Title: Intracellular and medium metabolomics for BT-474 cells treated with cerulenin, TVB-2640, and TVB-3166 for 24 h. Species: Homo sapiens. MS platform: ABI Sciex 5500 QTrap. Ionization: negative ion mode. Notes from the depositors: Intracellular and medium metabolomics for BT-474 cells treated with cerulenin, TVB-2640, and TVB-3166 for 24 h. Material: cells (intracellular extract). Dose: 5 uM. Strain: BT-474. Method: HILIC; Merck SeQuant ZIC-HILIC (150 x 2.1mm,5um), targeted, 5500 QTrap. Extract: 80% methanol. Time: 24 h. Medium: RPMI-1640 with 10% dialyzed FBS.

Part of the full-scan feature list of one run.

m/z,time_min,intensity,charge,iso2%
255.230,1.43,7.7e5,-,-
269.249,1.44,3.4e4,-,-
253.217,1.60,2.1e5,-,-
227.202,1.60,6.8e4,-,-
78.960,1.62,5.9e3,-,-
78.960,1.63,1.6e4,-,-
78.960,1.63,4.8e3,-,-
93.035,1.65,4.5e5,-,-
195.045,1.65,3.1e5,-,-
88.052,1.75,7.1e4,-,-
78.960,1.93,8.3e2,-,-
78.960,2.17,3.3e2,-,-
78.960,2.39,3.3e2,-,-
93.035,2.75,2.1e6,-,-
195.045,2.75,1.2e6,-,-
78.960,2.77,7.6e4,-,-
88.052,2.78,1.8e6,-,-
73.030,2.78,1.0e6,-,-
59.014,2.78,1.0e6,-,-
78.960,2.80,6.9e4,-,-
78.960,2.80,1.7e4,-,-
71.014,3.01,2.6e5,-,-
87.009,3.01,1.8e5,-,-
78.960,3.25,6.0e3,-,-
44.998,3.37,2.5e6,-,-
78.960,3.37,4.4e3,-,-
78.960,3.42,4.9e3,-,-
78.960,3.62,3.6e3,-,-
78.960,3.68,2.2e3,-,-
78.960,3.73,2.0e3,-,-
147.045,3.84,8.8e5,-,-
78.960,3.84,2.6e3,-,-
78.960,3.92,8.2e2,-,-
78.960,3.99,1.7e3,-,-
78.960,4.07,1.6e3,-,-
78.960,4.12,1.5e3,-,-
78.960,4.12,8.7e2,-,-
87.009,4.13,7.8e2,-,-
78.960,4.24,2.1e3,-,-
408.011,4.26,1.8e2,-,-
78.960,4.30,7.9e2,-,-
78.960,4.36,4.6e3,-,-
78.960,4.36,7.4e2,-,-
408.011,4.40,1.0e3,-,-
78.960,4.44,7.0e2,-,-
408.011,4.57,2.5e3,-,-
78.960,4.64,2.2e3,-,-
408.011,4.65,1.8e3,-,-
408.011,4.67,1.5e3,-,-
408.011,4.67,1.5e3,-,-
78.960,4.68,3.2e3,-,-
78.960,4.71,3.0e3,-,-
408.011,4.74,1.2e3,-,-
78.960,4.97,3.4e5,-,-
408.011,4.97,2.6e4,-,-
408.011,5.00,1.9e4,-,-
78.960,5.01,3.3e3,-,-
78.960,5.06,6.1e2,-,-
408.011,5.14,8.9e3,-,-
78.960,5.15,1.4e4,-,-
87.009,5.22,3.8e3,-,-
408.011,5.22,3.0e3,-,-
78.960,5.24,1.4e3,-,-
408.011,5.25,1.5e3,-,-
78.960,5.26,1.5e3,-,-
408.011,5.32,1.3e3,-,-
78.960,5.34,3.8e3,-,-
78.960,5.38,5.0e3,-,-
408.011,5.44,1.5e4,-,-
78.960,5.47,8.1e4,-,-
408.011,5.47,2.7e4,-,-
408.011,5.48,4.1e4,-,-
78.960,5.49,1.6e5,-,-
408.011,5.51,1.0e5,-,-
78.960,5.53,3.1e5,-,-
408.011,5.57,1.7e5,-,-
78.960,5.59,4.7e5,-,-
408.011,5.59,1.8e5,-,-
408.011,5.62,1.7e5,-,-
79.957,5.62,8.6e3,-,-
408.011,5.63,1.5e5,-,-
78.960,5.64,3.3e5,-,-
408.011,5.66,1.1e5,-,-
408.011,5.73,4.2e4,-,-
78.960,5.74,8.7e4,-,-
78.960,5.79,3.3e4,-,-
408.011,5.81,1.3e4,-,-
120.012,5.82,4.5e5,-,-
78.960,5.82,4.2e4,-,-
87.009,5.82,9.9e3,-,-
408.011,5.86,7.4e3,-,-
78.960,5.88,1.9e4,-,-
408.011,5.88,8.8e3,-,-
78.960,5.91,1.5e4,-,-
408.011,5.94,5.2e3,-,-
78.960,5.95,1.2e4,-,-
78.960,5.95,2.2e3,-,-
408.011,5.97,4.1e3,-,-
78.960,6.00,1.2e4,-,-
408.011,6.00,4.4e3,-,-
78.960,6.08,3.2e3,-,-
78.960,6.11,1.1e4,-,-
78.960,6.13,2.1e4,-,-
78.960,6.14,7.5e3,-,-
272.900,6.16,8.3e5,-,-
78.960,6.16,5.0e4,-,-
78.960,6.19,7.1e4,-,-
408.011,6.19,7.2e3,-,-
88.040,6.31,5.5e5,-,-
408.011,6.31,1.3e5,-,-
73.033,6.31,5.0e4,-,-
78.960,6.34,4.9e3,-,-
408.011,6.36,2.1e5,-,-
78.960,6.37,5.4e5,-,-
408.011,6.39,2.0e5,-,-
88.040,6.41,1.8e6,-,-
408.011,6.41,1.8e5,-,-
88.040,6.44,1.8e6,-,-
102.056,6.46,1.4e7,-,-
128.035,6.46,8.9e6,-,-
78.960,6.46,5.4e5,-,-
78.960,6.49,1.7e5,-,-
79.957,6.56,1.6e6,-,-
78.960,6.56,4.6e4,-,-
408.011,6.56,1.8e4,-,-
408.011,6.59,1.5e4,-,-
115.004,6.62,1.8e6,-,-
115.004,6.67,2.8e6,-,-
78.960,6.67,2.2e4,-,-
88.040,6.71,8.6e6,-,-
115.004,6.71,2.7e6,-,-
71.014,6.73,2.9e5,-,-
120.012,6.73,2.4e4,-,-
78.960,6.73,1.6e4,-,-
88.040,6.74,8.6e6,-,-
87.009,6.74,1.1e4,-,-
408.011,6.81,6.3e3,-,-
78.960,6.81,1.1e3,-,-
408.011,6.88,3.3e3,-,-
78.960,6.95,9.7e2,-,-
73.033,6.97,5.7e6,-,-
99.009,6.97,7.7e5,-,-
408.011,6.97,2.0e3,-,-
78.960,7.02,9.7e3,-,-
408.011,7.02,2.5e3,-,-
408.011,7.06,2.4e3,-,-
272.900,7.09,1.7e3,-,-
78.960,7.14,1.2e3,-,-
408.011,7.18,3.1e3,-,-
408.011,7.22,3.4e3,-,-
408.011,7.23,2.8e3,-,-
78.960,7.25,7.9e3,-,-
408.011,7.25,3.3e3,-,-
120.012,7.34,1.3e5,-,-
74.007,7.34,3.5e4,-,-
115.004,7.36,3.5e4,-,-
111.009,7.40,1.2e5,-,-
173.009,7.40,1.2e4,-,-
78.960,7.46,4.8e3,-,-
408.011,7.48,2.6e3,-,-
115.004,7.55,7.7e6,-,-
408.011,7.55,7.5e3,-,-
71.014,7.57,3.4e6,-,-
71.014,7.57,8.6e5,-,-
408.011,7.61,1.3e4,-,-
408.011,7.65,1.5e4,-,-
408.011,7.65,1.9e3,-,-
408.011,7.76,3.2e3,-,-
408.011,7.85,1.9e4,-,-
74.007,7.89,1.6e3,-,-
408.011,7.97,1.9e5,-,-
408.011,7.97,2.7e4,-,-
78.960,7.97,1.4e4,-,-
426.020,7.99,9.2e4,-,-
408.011,8.01,1.9e5,-,-
78.960,8.01,7.6e4,-,-
408.011,8.05,1.3e5,-,-
78.960,8.05,6.5e4,-,-
87.009,8.07,1.2e4,-,-
78.960,8.12,1.5e4,-,-
120.012,8.12,1.7e3,-,-
408.011,8.40,1.2e3,-,-
408.011,8.86,4.0e2,-,-
111.009,8.89,7.9e6,-,-
78.960,8.89,2.4e3,-,-
173.009,8.90,8.2e5,-,-
78.960,9.11,2.4e3,-,-
78.960,9.16,2.8e3,-,-
408.011,9.20,5.0e2,-,-
78.960,9.32,9.9e2,-,-
426.020,9.36,1.9e2,-,-
131.083,12.97,2.1e6,-,-
156.078,12.97,1.3e5,-,-
111.009,15.27,1.4e4,-,-
